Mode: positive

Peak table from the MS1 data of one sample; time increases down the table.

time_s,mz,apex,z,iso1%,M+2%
911,524.512,4.0e1,-,-,-
911,453.778,3.3e1,-,-,-
911,650.643,3.0e1,-,-,-
911,512.509,2.8e1,-,-,-
911,1013.503,2.8e1,-,-,-
911,561.519,2.4e1,-,-,-
911,551.528,2.2e1,-,-,-
912,515.352,5.6e1,-,-,-
912,872.487,4.6e1,-,-,-
912,604.564,3.6e1,-,-,-
912,560.517,3.1e1,-,-,-
912,636.416,4.3e1,-,-,-
912,574.526,3.6e1,-,-,-
912,580.576,3.6e1,-,-,-
912,596.606,3.0e1,-,-,-
912,138.982,2.9e1,-,-,-
912,546.505,2.4e1,-,-,-
913,186.980,5.9e1,-,-,-
913,266.115,3.4e1,2,44,-
913,494.816,2.4e1,-,-,-
913,595.587,2.4e1,-,-,-
913,243.883,8.0e1,-,-,-
913,101.007,3.8e1,-,-,-
913,526.529,3.4e1,-,-,-
913,660.632,2.9e1,-,-,-
913,506.470,2.7e1,-,-,-
913,156.992,2.6e1,-,-,-
914,100.010,6.4e1,-,-,-
914,536.512,5.3e1,-,-,-
914,165.991,4.9e1,-,-,-
914,540.544,4.8e1,-,-,-
914,608.599,4.3e1,-,-,-
914,628.562,2.6e1,-,-,-
914,553.547,2.3e1,-,-,-
914,465.257,2.2e1,-,-,-
914,611.613,2.0e1,-,-,-
914,114.015,3.3e1,-,-,-
914,138.979,3.2e1,-,-,-
914,580.204,2.6e1,-,-,-
914,633.601,2.2e1,-,-,-
